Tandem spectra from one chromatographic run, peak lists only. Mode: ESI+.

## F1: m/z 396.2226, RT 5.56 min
135.0806	45
145.1009	80
181.2051	48
215.1272	999
272.1381	52
280.2479	50
301.1429	47
303.1809	250
305.1367	57
310.2017	147
315.1595	127
319.1541	45
322.1907	64
328.2112	448
332.1871	45
333.1323	100
333.1692	235
350.1950	93
351.1795	123
360.1454	90
361.1646	66
364.2110	116
378.0967	56
378.1428	50
378.1956	162
379.1726	66
383.9978	108
384.9996	81

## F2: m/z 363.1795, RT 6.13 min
165.0910	25
175.1118	28
177.0900	31
181.0849	32
229.1223	32
239.1436	23
243.1021	24
257.1154	28
257.1526	52
271.1304	31
271.1699	46
275.1627	39
281.1531	54
285.1488	44
299.1644	123
301.1795	37
303.1244	26
303.1593	64
309.1497	23
317.1389	39
317.1747	145
327.1220	26
327.1593	85
327.1953	30
345.1331	37
345.1693	198
345.2056	27
363.1761	999

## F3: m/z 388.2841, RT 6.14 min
285.2158	9
322.1989	8
324.1634	8
324.2014	9
326.2820	6
328.1595	6
342.1715	15
342.2082	12
346.2011	6
352.1591	6
352.1950	9
370.1642	28
370.2064	19
370.2687	7
383.9953	7
388.2829	999

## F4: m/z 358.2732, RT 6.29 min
86.0593	9
260.1992	11
296.1631	5
298.1431	7
312.1266	7
312.1615	13
314.1736	5
316.1216	16
322.1481	7
330.1720	5
340.1200	7
340.1553	19
340.1920	12
358.2720	999

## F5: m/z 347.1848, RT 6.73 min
133.1006	26
135.0796	25
149.0957	27
157.1008	24
189.0906	25
191.1062	24
201.1262	25
213.1267	24
227.1060	31
229.1219	29
241.1232	29
241.1570	33
245.1167	28
255.1362	34
255.1729	41
259.1680	27
269.1529	42
283.1323	25
283.1679	94
285.1842	30
287.1632	56
301.1425	43
301.1783	120
311.1630	77
329.1370	56
329.1728	182
329.2085	37
347.1811	999

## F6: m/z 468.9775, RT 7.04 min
169.0125	52
174.0669	117
175.0747	48
186.0151	19
300.9707	12
324.0617	6
326.9499	12
342.0713	12
468.9760	999

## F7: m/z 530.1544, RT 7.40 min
110.0956	22
214.1581	999
341.0016	683
343.2665	21
402.2625	28
476.2510	37
512.2234	23
512.3279	28
530.1516	414

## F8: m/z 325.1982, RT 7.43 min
81.0696	23
95.0854	42
109.1005	51
123.0798	21
137.0964	24
155.1064	37
177.0914	23
197.1333	22
209.1169	38
229.1220	22
237.1120	37
237.1283	28
251.1437	28
255.1385	23
265.1210	35
265.1588	28
269.1539	23
279.1366	53
279.1747	32
283.1323	22
283.1700	27
289.1417	41
297.1141	22
297.1484	28
297.1850	43
307.1338	26
307.1693	52
325.1985	999

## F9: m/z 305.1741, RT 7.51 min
107.0850	18
109.0646	16
151.0747	50
159.1163	20
161.0960	20
175.1115	18
179.1060	16
185.1321	16
189.1266	20
199.1475	22
203.1062	21
203.1427	18
205.1217	71
217.1210	23
227.1424	23
231.1015	26
231.1371	20
241.1576	33
245.1158	27
245.1525	60
247.1310	24
259.1321	19
259.1683	72
269.1528	35
287.1277	23
287.1633	124
287.1980	25
305.1770	999

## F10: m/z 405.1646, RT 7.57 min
261.1450	21
369.1869	999
387.1700	26
387.2201	28
405.1654	210

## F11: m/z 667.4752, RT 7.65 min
209.0778	11
463.3736	33
464.3782	11
553.4054	11
649.4617	37
650.4642	20
667.4722	999

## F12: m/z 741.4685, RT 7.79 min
184.0729	8
432.2809	6
645.4144	8
663.4348	30
664.4275	13
681.4448	185
682.4475	78
723.4515	25
724.4512	9
741.4658	999

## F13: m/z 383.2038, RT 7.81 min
81.0690	20
121.1006	23
133.1002	23
149.0952	20
173.0947	25
175.1112	23
189.1272	21
223.1453	19
224.1459	25
227.1410	22
241.1591	19
281.1536	20
295.1678	24
309.1469	22
309.1835	23
319.1692	28
319.2057	21
323.1611	24
323.1985	31
325.1994	47
337.1785	38
337.2136	38
341.2074	20
345.1655	23
347.1811	43
365.1718	35
365.2084	55
383.2002	999

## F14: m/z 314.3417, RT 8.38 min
128.1146	9
156.1451	9
157.1485	6
269.2661	34
296.1696	6
314.3406	999

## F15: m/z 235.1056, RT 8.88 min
111.0532	185
151.0385	490
152.0418	20
235.1055	999

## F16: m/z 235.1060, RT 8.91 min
111.0530	170
151.0383	446
152.0416	11
235.1052	999

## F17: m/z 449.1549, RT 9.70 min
81.0695	30
95.0849	23
107.0847	20
109.1008	32
145.1000	30
149.0952	33
155.0096	32
383.0923	77
403.1196	163
408.1257	128
421.1320	977
426.1374	999
444.1478	912
449.1518	216

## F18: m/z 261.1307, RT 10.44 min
177.1267	20
191.1420	6
261.1295	999

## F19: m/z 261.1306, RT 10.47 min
177.1268	22
243.2103	5
261.1297	999

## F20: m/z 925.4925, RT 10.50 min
53.9350	56
53.9428	59
74.9997	60
170.8155	68
184.0722	127
256.2628	129
305.2088	66
347.0919	223
371.1579	71
405.1346	314
489.2457	396
493.2285	69
495.9865	71
496.8628	71
515.2544	148
536.4381	64
637.4438	72
651.2952	999
677.3107	380
688.2106	75
705.1038	68
763.4247	154
825.0876	68
925.4853	838

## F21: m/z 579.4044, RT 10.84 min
81.0693	219
93.0692	174
95.0849	247
107.0852	197
109.1008	183
121.1007	217
129.0539	188
133.1007	270
135.1163	195
145.1005	216
147.1167	205
159.1158	207
161.1320	194
171.1157	183
173.1318	277
187.1466	161
211.1477	190
213.1630	314
215.1784	335
229.1574	176
229.1937	158
231.1729	229
239.1790	236
257.1891	366
305.2100	241
487.3564	364
561.3860	156
579.4053	999

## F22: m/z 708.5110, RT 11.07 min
184.0733	23
227.1996	85
439.2006	72
446.3452	34
472.3601	23
495.2641	985
498.3756	31
551.3264	999
607.3893	379
663.4536	49

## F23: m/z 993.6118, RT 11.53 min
53.0490	48
109.8934	50
179.7957	53
201.0365	50
213.8236	55
271.8788	67
273.8379	57
303.3035	63
445.8438	61
457.4967	50
535.3214	152
636.0220	55
681.3727	146
875.0376	56
943.4954	54
993.6070	999

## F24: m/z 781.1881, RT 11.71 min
54.9168	18
56.9093	17
77.0636	17
93.8708	25
181.8378	18
227.8113	23
233.8456	17
354.7130	20
443.8780	20
469.2763	21
487.4157	22
519.3234	21
781.1829	999

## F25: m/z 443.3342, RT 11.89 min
80.9471	10
283.8032	5
385.1768	175
426.2000	8
443.3372	999

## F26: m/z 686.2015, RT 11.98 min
91.0568	419
114.0727	127
149.0444	122
167.0548	336
168.0551	62
169.0512	66
221.0830	73
225.0421	261
226.0432	81
227.0210	74
227.0402	119
239.0941	515
240.0949	154
241.0911	167
285.0083	93
299.0605	239
300.0611	94
301.0584	141
303.0186	67
355.0685	240
356.0694	122
357.0670	294
359.0271	941
360.0277	506
361.0250	999
375.0757	70
420.9922	82
431.0840	132

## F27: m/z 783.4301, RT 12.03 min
270.9849	109
273.1792	107
288.9957	23
329.0262	51
555.2188	999
556.2222	231
783.4263	451

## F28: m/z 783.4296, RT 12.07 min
270.9848	111
273.1790	88
288.9962	22
329.0263	45
555.2184	999
556.2215	226
557.2202	22
783.4260	455

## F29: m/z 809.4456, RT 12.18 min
270.9847	165
273.1786	75
288.9954	29
299.1944	75
329.0259	100
555.2183	999
556.2222	151
581.2337	583
582.2374	84
809.4413	669

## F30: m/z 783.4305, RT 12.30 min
270.9850	119
273.1794	92
288.9949	26
329.0263	49
555.2188	999
556.2220	243
783.4268	451

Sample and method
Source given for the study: environmental samples
Mass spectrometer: LTQ Orbitrap Elite
Run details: material: seawater or river water; latitude and longitude as deposited: 32.58 N, 117.14 W; site: Imperial Beach; setting: pier ocean water; extract: PPL solid-phase extraction; method: LC-MS/MS positive mode, LTQ Orbitrap Elite
Study: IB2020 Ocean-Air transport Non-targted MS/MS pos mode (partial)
